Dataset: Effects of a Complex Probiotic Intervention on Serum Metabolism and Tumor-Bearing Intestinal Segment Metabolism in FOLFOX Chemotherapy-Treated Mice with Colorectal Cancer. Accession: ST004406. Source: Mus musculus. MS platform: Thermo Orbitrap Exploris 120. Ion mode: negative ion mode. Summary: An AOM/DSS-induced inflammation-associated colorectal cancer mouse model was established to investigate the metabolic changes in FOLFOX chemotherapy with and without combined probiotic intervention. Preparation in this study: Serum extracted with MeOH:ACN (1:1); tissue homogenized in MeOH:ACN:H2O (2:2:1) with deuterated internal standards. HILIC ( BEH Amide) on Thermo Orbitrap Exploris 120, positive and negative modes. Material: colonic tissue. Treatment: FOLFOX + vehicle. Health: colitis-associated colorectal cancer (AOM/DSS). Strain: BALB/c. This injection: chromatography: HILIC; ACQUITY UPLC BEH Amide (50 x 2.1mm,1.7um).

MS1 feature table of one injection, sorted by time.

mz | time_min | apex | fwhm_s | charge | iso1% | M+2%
224.067 | 1.27 | 6.8e5 | 9 | - | - | -
79.957 | 1.27 | 5.8e5 | 54 | - | - | -
432.222 | 1.27 | 5.7e5 | 7 | - | - | -
268.918 | 1.27 | 5.6e5 | 5 | - | - | -
255.046 | 1.27 | 5.4e5 | 3 | - | - | -
465.098 | 1.27 | 5.0e5 | 3 | - | - | -
308.072 | 1.27 | 4.7e5 | 4 | - | - | -
297.073 | 1.27 | 4.6e5 | 9 | - | - | -
250.947 | 1.27 | 4.6e5 | 6 | - | - | -
318.872 | 1.27 | 4.5e5 | 3 | - | - | -
208.963 | 1.27 | 4.0e5 | 10 | - | - | -
159.040 | 1.27 | 3.9e5 | 8 | - | - | -
618.956 | 1.27 | 3.9e5 | 5 | - | - | -
634.929 | 1.27 | 3.8e5 | 4 | - | - | -
290.918 | 1.27 | 3.6e5 | 5 | - | - | -
132.900 | 1.27 | 3.4e5 | 10 | - | - | -
413.055 | 1.27 | 3.3e5 | 6 | - | - | -
322.068 | 1.27 | 3.3e5 | 2 | - | - | -
616.959 | 1.27 | 3.2e5 | 5 | - | - | -
474.261 | 1.27 | 3.1e5 | 24 | - | - | -
168.857 | 1.27 | 3.1e5 | 5 | - | - | -
150.886 | 1.27 | 3.0e5 | 7 | - | - | -
96.969 | 1.27 | 3.0e5 | 7 | - | - | -
228.027 | 1.27 | 2.9e5 | 32 | - | - | -
632.932 | 1.27 | 2.8e5 | 4 | - | - | -
338.042 | 1.27 | 2.5e5 | 3 | - | - | -
137.891 | 1.27 | 2.3e5 | 9 | - | - | -
821.563 | 1.27 | 2.3e5 | 14 | 1 | 65 | -
498.891 | 1.27 | 2.2e5 | 5 | - | - | -
82.954 | 1.27 | 2.2e5 | 32 | - | - | -
494.287 | 1.27 | 2.1e5 | 26 | - | - | -
498.290 | 1.27 | 2.1e5 | 12 | - | - | -
482.917 | 1.27 | 2.1e5 | 5 | - | - | -
218.081 | 1.27 | 2.1e5 | 6 | - | - | -
329.084 | 1.27 | 2.1e5 | 3 | - | - | -
310.000 | 1.27 | 2.0e5 | 4 | - | - | -
722.511 | 1.27 | 1.9e5 | 8 | - | - | -
795.549 | 1.27 | 1.9e5 | 9 | - | - | -
329.151 | 1.27 | 1.8e5 | 9 | - | - | -
496.894 | 1.27 | 1.8e5 | 4 | - | - | -
180.077 | 1.27 | 1.5e5 | 11 | - | - | -
282.085 | 1.27 | 1.5e5 | 3 | - | - | -
327.971 | 1.27 | 1.3e5 | 4 | - | - | -
214.144 | 1.27 | 1.3e5 | 3 | - | - | -
496.245 | 1.27 | 1.2e5 | 23 | - | - | -
284.025 | 1.27 | 1.2e5 | 3 | - | - | -
154.880 | 1.27 | 1.2e5 | 3 | - | - | -
245.092 | 1.27 | 1.1e5 | 8 | - | - | -
174.977 | 1.27 | 1.1e5 | 9 | - | - | -
762.505 | 1.27 | 1.0e5 | 6 | - | - | -
83.013 | 1.27 | 1.0e5 | 13 | - | - | -
179.988 | 1.27 | 1.0e5 | 33 | - | - | -
359.994 | 1.27 | 1.0e5 | 5 | - | - | -
520.245 | 1.27 | 9.6e4 | 21 | - | - | -
238.009 | 1.27 | 8.7e4 | 34 | - | - | -
374.005 | 1.27 | 8.5e4 | 3 | - | - | -
475.245 | 1.27 | 8.3e4 | 7 | - | - | -
84.951 | 1.27 | 6.9e4 | 4 | - | - | -
135.970 | 1.28 | 6.7e5 | 24 | - | - | -
144.030 | 1.28 | 5.3e5 | 45 | - | - | -
115.003 | 1.28 | 3.7e5 | 41 | - | - | -
152.883 | 1.28 | 3.1e5 | 7 | - | - | -
329.917 | 1.28 | 3.1e5 | 5 | - | - | -
357.997 | 1.28 | 2.9e5 | 9 | - | - | -
234.955 | 1.28 | 2.9e5 | 6 | - | - | -
331.914 | 1.28 | 2.6e5 | 5 | - | - | -
477.260 | 1.28 | 2.3e5 | 14 | - | - | -
373.971 | 1.28 | 2.1e5 | 7 | - | - | -
315.940 | 1.28 | 2.0e5 | 7 | - | - | -
293.940 | 1.28 | 1.8e5 | 7 | - | - | -
278.988 | 1.28 | 1.7e5 | 7 | - | - | -
569.271 | 1.28 | 1.6e5 | 5 | - | - | -
480.920 | 1.28 | 1.6e5 | 3 | - | - | -
345.891 | 1.28 | 1.4e5 | 5 | - | - | -
130.957 | 1.28 | 1.4e5 | 14 | - | - | -
347.888 | 1.28 | 1.3e5 | 3 | - | - | -
209.853 | 1.28 | 1.3e5 | 11 | - | - | -
123.979 | 1.28 | 1.1e5 | 9 | - | - | -
383.093 | 1.28 | 1.1e5 | 16 | - | - | -
847.578 | 1.28 | 9.9e4 | 11 | - | - | -
427.185 | 1.28 | 8.4e4 | 7 | - | - | -
192.989 | 1.29 | 7.1e5 | 11 | - | - | -
137.917 | 1.29 | 5.4e5 | 11 | - | - | -
114.019 | 1.29 | 3.3e5 | 45 | - | - | -
171.888 | 1.29 | 2.8e5 | 10 | - | - | -
313.943 | 1.29 | 2.6e5 | 7 | - | - | -
193.879 | 1.29 | 2.6e5 | 8 | - | - | -
179.902 | 1.29 | 2.4e5 | 10 | - | - | -
195.876 | 1.29 | 2.2e5 | 9 | - | - | -
843.548 | 1.29 | 1.3e5 | 13 | - | - | -
474.074 | 1.29 | 1.2e5 | 15 | - | - | -
277.966 | 1.29 | 1.2e5 | 11 | - | - | -
401.024 | 1.29 | 9.6e4 | 17 | - | - | -
251.837 | 1.29 | 8.1e4 | 8 | - | - | -
267.072 | 1.31 | 5.2e5 | 4 | - | - | -
177.905 | 1.31 | 3.2e5 | 9 | - | - | -
194.986 | 1.31 | 2.9e5 | 11 | - | - | -
204.924 | 1.31 | 2.6e5 | 18 | - | - | -
173.885 | 1.31 | 1.9e5 | 8 | - | - | -
819.548 | 1.31 | 1.8e5 | 14 | - | - | -
210.960 | 1.31 | 1.4e5 | 11 | - | - | -
556.302 | 1.31 | 1.3e5 | 5 | - | - | -
211.850 | 1.31 | 1.2e5 | 7 | - | - | -
85.004 | 1.31 | 1.1e5 | 36 | - | - | -
236.871 | 1.31 | 9.4e4 | 18 | - | - | -
375.968 | 1.31 | 9.4e4 | 5 | - | - | -
127.014 | 1.31 | 9.1e4 | 29 | - | - | -
253.834 | 1.31 | 8.9e4 | 4 | - | - | -
293.051 | 1.32 | 4.2e5 | 9 | - | - | -
156.004 | 1.32 | 3.9e5 | 69 | - | - | -
117.928 | 1.32 | 2.7e5 | 30 | - | - | -
111.947 | 1.32 | 2.3e5 | 71 | - | - | -
309.024 | 1.32 | 2.0e5 | 9 | - | - | -
220.898 | 1.32 | 1.8e5 | 17 | - | - | -
268.030 | 1.32 | 1.6e5 | 42 | - | - | -
303.082 | 1.32 | 1.5e5 | 9 | - | - | -
385.050 | 1.32 | 1.5e5 | 17 | - | - | -
321.981 | 1.32 | 1.2e5 | 12 | - | - | -
115.998 | 1.32 | 9.8e4 | 17 | - | - | -
269.808 | 1.32 | 9.2e4 | 5 | - | - | -
138.019 | 1.32 | 8.2e4 | 23 | - | - | -
343.740 | 1.32 | 7.9e4 | 5 | - | - | -
766.541 | 1.32 | 7.6e4 | 9 | - | - | -
306.007 | 1.33 | 3.6e5 | 11 | - | - | -
251.015 | 1.33 | 2.6e5 | 25 | - | - | -
265.103 | 1.33 | 2.2e5 | 3 | - | - | -
238.084 | 1.33 | 1.7e5 | 3 | - | - | -
237.007 | 1.33 | 1.6e5 | 23 | - | - | -
207.953 | 1.33 | 1.6e5 | 13 | - | - | -
131.034 | 1.33 | 1.3e5 | 37 | - | - | -
209.066 | 1.33 | 9.0e4 | 8 | - | - | -
213.087 | 1.33 | 8.7e4 | 9 | - | - | -
325.769 | 1.33 | 8.6e4 | 5 | - | - | -
318.083 | 1.33 | 8.0e4 | 14 | - | - | -
211.928 | 1.33 | 7.5e4 | 13 | - | - | -
416.227 | 1.34 | 9.2e5 | 4 | 1 | 25 | -
588.215 | 1.34 | 8.8e5 | 5 | 1 | 31 | 46
599.260 | 1.34 | 8.2e5 | 5 | 1 | 33 | -
615.234 | 1.34 | 6.9e5 | 5 | 1 | 29 | 13
116.972 | 1.34 | 6.4e5 | 28 | - | - | -
552.271 | 1.34 | 3.0e5 | 5 | 1 | 31 | -
311.221 | 1.34 | 3.0e5 | 6 | - | - | -
239.059 | 1.34 | 1.7e5 | 13 | - | - | -
223.028 | 1.34 | 1.6e5 | 10 | - | - | -
427.164 | 1.34 | 1.5e5 | 4 | - | - | -
784.209 | 1.34 | 1.0e5 | 3 | - | - | -
327.767 | 1.34 | 1.0e5 | 11 | - | - | -
178.978 | 1.34 | 9.6e4 | 27 | - | - | -
295.608 | 1.35 | 2.5e5 | 5 | - | - | -
517.284 | 1.35 | 2.5e5 | 5 | - | - | -
118.969 | 1.35 | 2.3e5 | 28 | - | - | -
411.190 | 1.35 | 2.1e5 | 4 | - | - | -
596.286 | 1.35 | 2.0e5 | 3 | - | - | -
313.078 | 1.35 | 1.4e5 | 11 | - | - | -
700.211 | 1.35 | 1.2e5 | 3 | - | - | -
205.035 | 1.35 | 1.1e5 | 32 | - | - | -
88.012 | 1.35 | 1.1e5 | 35 | - | - | -
127.026 | 1.35 | 7.9e4 | 8 | - | - | -
438.209 | 1.35 | 7.8e4 | 3 | - | - | -
528.271 | 1.36 | 6.2e5 | 5 | 1 | 26 | 15
206.081 | 1.36 | 3.1e5 | 4 | - | - | -
227.014 | 1.36 | 3.0e5 | 7 | - | - | -
132.946 | 1.36 | 2.2e5 | 28 | - | - | -
114.934 | 1.36 | 1.2e5 | 29 | - | - | -
297.152 | 1.36 | 1.1e5 | 32 | - | - | -
418.225 | 1.37 | 5.7e5 | 5 | - | - | -
231.045 | 1.37 | 5.2e5 | 4 | - | - | -
217.020 | 1.37 | 1.2e5 | 11 | - | - | -
586.199 | 1.37 | 1.1e5 | 3 | - | - | -
122.024 | 1.37 | 8.0e4 | 20 | - | - | -
193.071 | 1.38 | 3.3e5 | 5 | - | - | -
189.112 | 1.38 | 1.9e5 | 5 | - | - | -
328.096 | 1.38 | 1.6e5 | 5 | - | - | -
233.007 | 1.38 | 1.4e5 | 11 | - | - | -
570.226 | 1.38 | 1.3e5 | 3 | - | - | -
230.024 | 1.38 | 1.3e5 | 35 | - | - | -
182.988 | 1.38 | 1.2e5 | 44 | - | - | -
130.998 | 1.38 | 1.2e5 | 32 | - | - | -
352.788 | 1.38 | 1.1e5 | 17 | - | - | -
293.019 | 1.38 | 1.1e5 | 11 | - | - | -
311.793 | 1.38 | 8.4e4 | 5 | - | - | -
206.921 | 1.38 | 8.3e4 | 11 | - | - | -
222.963 | 1.38 | 7.3e4 | 5 | - | - | -
137.024 | 1.40 | 4.5e5 | 5 | - | - | -
325.183 | 1.40 | 4.2e5 | 38 | - | - | -
220.008 | 1.40 | 3.3e5 | 17 | - | - | -
198.907 | 1.40 | 2.7e5 | 26 | - | - | -
166.013 | 1.40 | 2.6e5 | 5 | - | - | -
339.057 | 1.40 | 2.5e5 | 9 | - | - | -
157.013 | 1.40 | 2.4e5 | 10 | - | - | -
506.287 | 1.40 | 2.2e5 | 5 | - | - | -
235.982 | 1.40 | 1.5e5 | 15 | - | - | -
180.029 | 1.40 | 1.4e5 | 15 | - | - | -
354.785 | 1.40 | 1.3e5 | 16 | - | - | -
265.977 | 1.40 | 1.2e5 | 22 | - | - | -
172.986 | 1.40 | 9.1e4 | 7 | - | - | -
217.879 | 1.40 | 7.3e4 | 10 | - | - | -
155.020 | 1.41 | 4.8e5 | 42 | - | - | -
217.033 | 1.41 | 4.0e5 | 11 | - | - | -
335.069 | 1.41 | 1.4e5 | 3 | - | - | -
